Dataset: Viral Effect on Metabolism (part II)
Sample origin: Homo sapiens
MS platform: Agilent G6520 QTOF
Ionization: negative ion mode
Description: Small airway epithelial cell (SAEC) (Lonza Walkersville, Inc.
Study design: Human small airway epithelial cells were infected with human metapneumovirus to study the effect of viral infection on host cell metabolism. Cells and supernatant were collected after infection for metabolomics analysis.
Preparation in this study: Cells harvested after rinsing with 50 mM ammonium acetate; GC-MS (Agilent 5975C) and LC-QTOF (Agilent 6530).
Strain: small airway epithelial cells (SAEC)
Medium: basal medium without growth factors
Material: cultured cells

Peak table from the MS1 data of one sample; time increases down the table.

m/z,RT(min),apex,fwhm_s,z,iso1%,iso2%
339.198,1.46,1.5e3,41,-,-,-
423.104,1.46,1.2e3,15,-,-,-
276.049,1.46,1.2e3,27,-,-,-
443.088,1.47,2.0e3,34,-,-,-
250.036,1.47,1.3e3,13,-,-,-
254.075,1.49,1.7e3,78,-,-,-
212.071,1.49,1.2e3,9,-,-,-
383.120,1.51,2.0e3,34,-,-,-
125.008,1.51,1.5e3,17,-,-,-
194.986,1.51,1.4e3,21,-,-,-
213.186,1.51,1.4e3,18,-,-,-
195.043,1.51,1.3e3,4,-,-,-
366.119,1.51,1.3e3,6,-,-,-
222.032,1.52,1.4e3,15,-,-,-
212.074,1.52,1.2e3,30,-,-,-
287.046,1.56,1.4e3,14,-,-,-
289.075,1.56,1.3e3,13,-,-,-
289.119,1.56,1.3e3,11,-,-,-
388.816,1.56,1.3e3,80,-,-,-
366.109,1.57,1.6e3,10,-,-,-
345.000,1.57,1.5e3,8,-,-,-
285.259,1.57,1.4e3,24,-,-,-
185.154,1.57,1.3e3,44,-,-,-
210.922,1.59,1.3e3,17,-,-,-
178.046,1.61,1.5e3,32,-,-,-
461.286,1.61,1.4e3,5,-,-,-
599.526,1.61,1.2e3,7,-,-,-
207.013,1.62,2.1e3,21,-,-,-
394.976,1.62,1.8e3,27,-,-,-
208.934,1.62,1.2e3,17,-,-,-
257.237,1.62,1.2e3,10,-,-,-
457.104,1.64,1.2e3,30,-,-,-
365.258,1.66,1.5e3,6,-,-,-
352.855,1.66,1.2e3,16,-,-,-
295.178,1.67,2.0e3,14,-,-,-
269.046,1.69,1.2e3,23,-,-,-
798.493,1.72,2.3e3,7,-,-,-
634.386,1.72,2.3e3,18,-,-,-
873.517,1.72,2.2e3,6,-,-,-
765.431,1.72,2.1e3,7,-,-,-
588.342,1.72,2.1e3,5,-,-,-
712.419,1.72,1.9e3,7,-,-,-
929.544,1.72,1.8e3,5,-,-,-
521.304,1.74,2.4e3,9,-,-,-
464.290,1.74,2.3e3,8,-,-,-
458.274,1.74,2.3e3,8,-,-,-
699.425,1.74,2.3e3,16,1,53,-
775.444,1.74,2.3e3,4,-,-,-
627.374,1.74,2.1e3,4,-,-,-
629.364,1.74,2.1e3,8,-,-,-
496.273,1.74,2.0e3,8,-,-,-
809.453,1.74,2.0e3,7,-,-,-
653.375,1.74,2.0e3,19,-,-,-
639.364,1.74,2.0e3,4,-,-,-
811.439,1.74,1.9e3,11,1,53,-
758.428,1.74,1.9e3,8,-,-,-
620.347,1.74,1.9e3,4,-,-,-
655.386,1.74,1.8e3,10,-,-,-
604.341,1.74,1.8e3,5,-,-,-
533.301,1.74,1.7e3,13,-,-,-
667.375,1.74,1.7e3,7,-,-,-
801.452,1.74,1.7e3,5,-,-,-
631.365,1.74,1.6e3,6,-,-,-
646.350,1.74,1.6e3,8,-,-,-
657.363,1.74,1.6e3,8,-,-,-
178.048,1.74,1.5e3,17,-,-,-
559.310,1.74,1.5e3,13,-,-,-
673.384,1.74,1.5e3,8,-,-,-
332.162,1.74,1.5e3,7,-,-,-
558.314,1.74,1.5e3,5,-,-,-
777.436,1.74,1.4e3,8,-,-,-
730.427,1.74,1.4e3,7,-,-,-
738.430,1.74,1.4e3,6,-,-,-
455.269,1.74,1.3e3,15,-,-,-
687.382,1.74,1.3e3,9,-,-,-
683.374,1.74,1.3e3,5,-,-,-
800.475,1.74,1.3e3,6,-,-,-
717.425,1.74,1.2e3,5,-,-,-
429.262,1.76,2.4e3,12,-,-,-
689.375,1.76,2.2e3,5,-,-,-
436.273,1.76,2.0e3,6,-,-,-
557.319,1.76,1.8e3,9,-,-,-
691.365,1.76,1.8e3,17,1,60,-
606.357,1.76,1.7e3,11,-,-,-
547.305,1.76,1.6e3,10,-,-,-
546.312,1.76,1.6e3,13,-,-,-
641.371,1.76,1.5e3,10,-,-,-
350.112,1.76,1.5e3,12,-,-,-
525.312,1.76,1.5e3,12,-,-,-
669.381,1.76,1.5e3,5,-,-,-
643.371,1.76,1.5e3,10,-,-,-
706.393,1.76,1.4e3,16,-,-,-
363.206,1.76,1.4e3,6,-,-,-
387.212,1.76,1.3e3,9,-,-,-
586.323,1.76,1.3e3,8,-,-,-
729.423,1.76,1.2e3,7,-,-,-
369.107,1.77,2.4e3,7,-,-,-
500.272,1.77,2.3e3,7,-,-,-
566.323,1.77,2.2e3,8,-,-,-
540.313,1.77,2.2e3,17,-,-,-
651.398,1.77,2.2e3,17,-,-,-
383.122,1.77,2.1e3,12,-,-,-
485.287,1.77,2.0e3,19,-,-,-
498.273,1.77,2.0e3,8,-,-,-
555.310,1.77,2.0e3,6,-,-,-
507.312,1.77,2.0e3,20,-,-,-
549.293,1.77,2.0e3,9,-,-,-
575.314,1.77,1.8e3,14,-,-,-
541.296,1.77,1.7e3,9,-,-,-
645.358,1.77,1.7e3,9,-,-,-
349.196,1.77,1.5e3,12,-,-,-
287.049,1.77,1.5e3,10,-,-,-
403.211,1.77,1.4e3,9,-,-,-
292.113,1.77,1.3e3,9,-,-,-
423.103,1.77,1.3e3,11,-,-,-
443.096,1.77,1.3e3,6,-,-,-
577.304,1.77,1.2e3,7,-,-,-
235.112,1.79,2.2e3,17,-,-,-
373.225,1.79,2.0e3,17,-,-,-
330.988,1.79,2.0e3,11,-,-,-
619.346,1.79,1.9e3,14,-,-,-
405.220,1.79,1.8e3,6,-,-,-
277.058,1.79,1.8e3,15,-,-,-
352.096,1.79,1.8e3,8,-,-,-
366.140,1.79,1.7e3,7,-,-,-
469.267,1.79,1.7e3,19,-,-,-
532.318,1.79,1.6e3,15,-,-,-
347.090,1.79,1.4e3,5,-,-,-
605.342,1.79,1.3e3,5,-,-,-
678.385,1.79,1.3e3,6,-,-,-
117.000,1.79,1.3e3,55,-,-,-
272.086,1.79,1.3e3,21,-,-,-
572.320,1.79,1.3e3,13,-,-,-
561.311,1.79,1.2e3,9,-,-,-
176.985,1.81,2.3e3,17,-,-,-
468.268,1.81,1.8e3,19,-,-,-
317.097,1.81,1.7e3,6,-,-,-
690.374,1.81,1.6e3,9,-,-,-
276.052,1.81,1.5e3,8,-,-,-
276.107,1.81,1.5e3,12,-,-,-
496.281,1.81,1.5e3,8,-,-,-
483.284,1.81,1.3e3,16,-,-,-
390.132,1.81,1.2e3,9,-,-,-
358.157,1.81,1.2e3,11,-,-,-
232.180,1.81,1.2e3,10,-,-,-
263.045,1.82,1.9e3,7,-,-,-
541.307,1.82,1.8e3,14,-,-,-
443.266,1.82,1.7e3,8,-,-,-
145.034,1.82,1.6e3,69,-,-,-
217.104,1.82,1.6e3,13,-,-,-
441.113,1.82,1.5e3,5,-,-,-
188.941,1.82,1.4e3,9,-,-,-
203.056,1.82,1.2e3,24,-,-,-
130.996,1.84,2.1e3,20,-,-,-
512.302,1.84,1.7e3,6,-,-,-
217.007,1.84,1.7e3,12,-,-,-
359.198,1.84,1.6e3,9,-,-,-
204.915,1.86,1.7e3,10,-,-,-
451.298,1.87,1.9e3,9,-,-,-
555.319,1.87,1.6e3,13,-,-,-
195.036,1.87,1.6e3,11,-,-,-
337.220,1.89,2.0e3,10,-,-,-
323.205,1.89,1.9e3,11,-,-,-
429.265,1.89,1.6e3,9,-,-,-
481.308,1.89,1.4e3,10,-,-,-
535.307,1.89,1.2e3,14,-,-,-
441.289,1.89,1.2e3,12,-,-,-
504.300,1.91,2.4e3,11,-,-,-
436.285,1.91,2.3e3,12,-,-,-
518.301,1.91,2.2e3,11,-,-,-
451.307,1.91,2.1e3,9,-,-,-
301.236,1.91,1.9e3,18,-,-,-
315.247,1.91,1.7e3,25,-,-,-
351.227,1.91,1.6e3,12,-,-,-
458.281,1.91,1.5e3,7,-,-,-
542.315,1.91,1.5e3,7,-,-,-
555.328,1.91,1.4e3,9,-,-,-
527.298,1.91,1.4e3,13,-,-,-
178.985,1.91,1.2e3,118,-,-,-
519.303,1.92,2.2e3,16,-,-,-
259.226,1.92,2.1e3,20,-,-,-
492.321,1.92,2.0e3,8,-,-,-
544.311,1.92,1.8e3,16,-,-,-
478.320,1.92,1.8e3,8,-,-,-
325.197,1.92,1.4e3,12,-,-,-
389.274,1.92,1.4e3,9,-,-,-
525.321,1.92,1.4e3,10,-,-,-
759.390,1.92,1.3e3,15,-,-,-
348.212,1.92,1.3e3,13,-,-,-
443.280,1.92,1.2e3,9,-,-,-
678.396,1.92,1.2e3,14,-,-,-
437.276,1.92,1.2e3,10,-,-,-
634.376,1.92,1.2e3,10,-,-,-
431.273,1.94,2.3e3,14,-,-,-
584.340,1.94,1.8e3,21,-,-,-
278.154,1.94,1.8e3,18,-,-,-
267.036,1.94,1.7e3,11,-,-,-
652.380,1.94,1.5e3,9,-,-,-
623.349,1.94,1.4e3,13,-,-,-
448.351,1.94,1.4e3,10,-,-,-
479.318,1.94,1.2e3,9,-,-,-
595.540,1.96,1.7e3,12,-,-,-
598.515,1.96,1.3e3,16,-,-,-
651.602,1.96,1.3e3,14,-,-,-
915.598,1.96,1.2e3,12,-,-,-
219.175,1.97,1.2e3,12,-,-,-
402.308,1.99,2.4e3,11,-,-,-
368.327,1.99,2.0e3,9,-,-,-
350.307,2.01,1.9e3,20,-,-,-
348.324,2.01,1.8e3,12,-,-,-
654.578,2.01,1.6e3,14,1,51,-
428.342,2.01,1.6e3,18,-,-,-
310.308,2.01,1.3e3,13,-,-,-
60.994,2.01,1.2e3,21,-,-,-
334.311,2.02,2.3e3,13,1,36,-
352.320,2.02,1.4e3,19,-,-,-
90.986,2.07,1.8e3,22,-,-,-
388.815,2.07,1.6e3,89,-,-,-
514.966,2.07,1.4e3,10,-,-,-
386.818,2.09,1.5e3,28,-,-,-
498.961,2.09,1.4e3,11,-,-,-
448.262,2.09,1.3e3,5,-,-,-
94.982,2.09,1.2e3,264,-,-,-
286.099,2.09,1.2e3,9,-,-,-
211.062,2.11,1.9e3,12,-,-,-
512.973,2.12,1.7e3,10,-,-,-
137.031,2.12,1.7e3,10,-,-,-
391.235,2.12,1.4e3,6,-,-,-
388.813,2.12,1.3e3,9,-,-,-
212.074,2.14,1.4e3,7,-,-,-
350.303,2.17,1.8e3,13,-,-,-
204.914,2.17,1.6e3,25,-,-,-
372.118,2.17,1.2e3,6,-,-,-
176.928,2.19,2.1e3,20,-,-,-
134.974,2.19,1.7e3,50,-,-,-
504.239,2.19,1.7e3,6,-,-,-
178.986,2.19,1.7e3,14,-,-,-
383.348,2.19,1.6e3,14,-,-,-
145.049,2.19,1.5e3,13,-,-,-
152.878,2.19,1.3e3,5,-,-,-
419.059,2.21,2.4e3,9,-,-,-
143.052,2.21,2.4e3,10,-,-,-
211.048,2.21,2.4e3,5,-,-,-
143.901,2.21,2.3e3,15,-,-,-
439.114,2.21,2.2e3,11,-,-,-
308.185,2.21,2.0e3,6,-,-,-
169.960,2.21,2.0e3,15,-,-,-
287.219,2.21,1.9e3,14,-,-,-
371.113,2.21,1.8e3,17,-,-,-
134.007,2.21,1.8e3,12,-,-,-
303.204,2.21,1.7e3,8,-,-,-
433.075,2.21,1.6e3,12,-,-,-
231.012,2.21,1.5e3,5,-,-,-
479.151,2.21,1.5e3,12,-,-,-
147.030,2.21,1.4e3,4,-,-,-
706.995,2.21,1.4e3,31,-,-,-
531.291,2.21,1.3e3,12,-,-,-
368.327,2.21,1.2e3,7,-,-,-
269.044,2.22,2.3e3,22,-,-,-
195.037,2.22,2.2e3,18,-,-,-
334.150,2.22,2.1e3,14,-,-,-
491.213,2.22,2.0e3,14,-,-,-
537.193,2.22,1.9e3,11,-,-,-
117.008,2.22,1.9e3,8,-,-,-
98.952,2.22,1.8e3,30,-,-,-
581.319,2.22,1.8e3,6,-,-,-
307.013,2.22,1.8e3,10,-,-,-
289.091,2.22,1.7e3,8,-,-,-
197.951,2.22,1.7e3,9,-,-,-
173.115,2.22,1.6e3,19,-,-,-
378.162,2.22,1.5e3,11,-,-,-
180.998,2.22,1.5e3,14,-,-,-
254.020,2.22,1.5e3,6,-,-,-
352.218,2.22,1.4e3,13,-,-,-
465.056,2.22,1.4e3,7,-,-,-
310.169,2.22,1.3e3,10,-,-,-
479.064,2.22,1.3e3,13,-,-,-
275.165,2.24,2.4e3,15,-,-,-
283.186,2.24,2.4e3,12,-,-,-
184.018,2.24,2.0e3,12,-,-,-
187.975,2.24,1.6e3,16,-,-,-
115.040,2.24,1.6e3,25,-,-,-
575.272,2.24,1.4e3,13,-,-,-
388.131,2.24,1.4e3,8,-,-,-
569.242,2.24,1.4e3,8,-,-,-
201.119,2.24,1.3e3,8,-,-,-
493.078,2.24,1.2e3,9,-,-,-
467.144,2.24,1.2e3,7,-,-,-
192.901,2.24,1.2e3,13,-,-,-
461.093,2.24,1.2e3,9,-,-,-
419.236,2.24,1.2e3,8,-,-,-
285.262,2.26,2.2e3,11,-,-,-
257.047,2.26,2.0e3,9,-,-,-
228.204,2.26,2.0e3,20,-,-,-
229.052,2.26,1.9e3,11,-,-,-
239.201,2.26,1.7e3,18,-,-,-
341.108,2.26,1.7e3,31,-,-,-
292.999,2.26,1.6e3,18,-,-,-
280.993,2.26,1.5e3,9,-,-,-
171.008,2.26,1.4e3,15,-,-,-
264.077,2.26,1.4e3,5,-,-,-
129.054,2.26,1.2e3,5,-,-,-
187.097,2.27,2.1e3,21,-,-,-
254.024,2.27,2.0e3,13,-,-,-
365.263,2.27,1.9e3,9,-,-,-
185.152,2.27,1.7e3,27,-,-,-
287.050,2.27,1.6e3,8,-,-,-
381.371,2.27,1.5e3,11,-,-,-
443.079,2.27,1.4e3,11,-,-,-
163.062,2.27,1.3e3,21,-,-,-
278.989,2.27,1.2e3,8,-,-,-
465.299,2.27,1.2e3,22,-,-,-
379.243,2.29,2.0e3,7,-,-,-
289.081,2.29,1.7e3,7,-,-,-
242.216,2.29,1.6e3,15,-,-,-
149.992,2.29,1.5e3,14,-,-,-
277.140,2.29,1.5e3,6,-,-,-
211.053,2.31,2.3e3,6,-,-,-
127.004,2.31,1.8e3,17,-,-,-
188.961,2.31,1.3e3,13,-,-,-
243.077,2.31,1.2e3,10,-,-,-
390.965,2.32,2.2e3,13,-,-,-
129.092,2.32,1.7e3,32,-,-,-
254.906,2.32,1.5e3,14,-,-,-
200.987,2.32,1.4e3,6,-,-,-
395.387,2.32,1.3e3,19,-,-,-
309.261,2.32,1.3e3,9,-,-,-
1008.027,2.32,1.3e3,17,-,-,-
896.017,2.32,1.3e3,14,-,-,-
352.855,2.34,2.3e3,31,-,-,-
112.986,2.34,1.7e3,16,-,-,-
339.323,2.34,1.5e3,15,-,-,-
404.978,2.34,1.5e3,6,-,-,-
137.936,2.34,1.4e3,19,-,-,-
257.237,2.36,2.0e3,8,-,-,-
866.007,2.36,1.7e3,15,-,-,-
205.159,2.36,1.4e3,20,-,-,-
783.003,2.36,1.4e3,14,-,-,-
381.374,2.36,1.3e3,9,-,-,-
693.971,2.36,1.3e3,10,-,-,-
867.002,2.37,2.3e3,16,1,32,-
254.221,2.37,1.8e3,20,-,-,-
213.185,2.37,1.6e3,40,-,-,-
307.009,2.37,1.6e3,5,-,-,-
840.007,2.37,1.4e3,12,-,-,-
1010.026,2.37,1.4e3,15,-,-,-
691.977,2.37,1.4e3,15,-,-,-
1031.981,2.37,1.3e3,17,1,82,-
345.011,2.39,2.3e3,15,-,-,-
282.254,2.39,1.9e3,24,-,-,-
138.021,2.39,1.6e3,27,-,-,-
605.996,2.39,1.5e3,45,-,-,-
325.033,2.39,1.4e3,7,-,-,-
1016.992,2.39,1.2e3,9,-,-,-
116.073,2.39,1.2e3,16,-,-,-
347.016,2.41,1.4e3,13,-,-,-
304.170,2.41,1.2e3,18,-,-,-
318.150,2.41,1.2e3,6,-,-,-
459.312,2.42,1.8e3,51,-,-,-
447.272,2.44,2.1e3,32,-,-,-
390.253,2.44,1.7e3,8,-,-,-
473.287,2.44,1.6e3,8,-,-,-
151.043,2.44,1.3e3,5,-,-,-
307.013,2.47,1.3e3,4,-,-,-
894.945,2.52,2.3e3,8,-,-,-
365.262,2.54,1.7e3,5,-,-,-
210.916,2.54,1.6e3,40,-,-,-
409.280,2.56,1.4e3,8,-,-,-
386.818,2.57,1.3e3,472,-,-,-
307.017,2.59,2.1e3,29,-,-,-
380.978,2.61,1.9e3,8,-,-,-
287.046,2.61,1.7e3,23,-,-,-
354.853,2.61,1.4e3,167,-,-,-
255.080,2.61,1.4e3,17,-,-,-
286.048,2.62,2.4e3,85,-,-,-
174.957,2.62,2.3e3,98,-,-,-
248.056,2.62,1.6e3,11,-,-,-
212.072,2.62,1.2e3,34,-,-,-
178.985,2.64,1.3e3,25,-,-,-
267.090,2.64,1.2e3,13,-,-,-
194.940,2.66,2.3e3,207,-,-,-
267.032,2.66,1.3e3,27,-,-,-
291.102,2.67,1.6e3,10,-,-,-
339.195,2.67,1.6e3,6,-,-,-
316.061,2.69,1.3e3,15,-,-,-
530.965,2.69,1.3e3,28,-,-,-
594.962,2.71,2.3e3,25,-,-,-
344.995,2.71,2.0e3,7,-,-,-
315.253,2.71,1.7e3,23,-,-,-
580.964,2.71,1.4e3,19,-,-,-
248.050,2.72,2.2e3,9,-,-,-
157.032,2.72,1.2e3,29,-,-,-
480.970,2.74,1.7e3,23,-,-,-
265.032,2.74,1.5e3,15,-,-,-
233.002,2.76,1.9e3,12,-,-,-
291.097,2.76,1.8e3,7,-,-,-
277.050,2.76,1.2e3,14,-,-,-
544.965,2.79,2.3e3,30,-,-,-
430.974,2.81,2.2e3,40,-,-,-
409.276,2.81,1.6e3,30,1,35,-
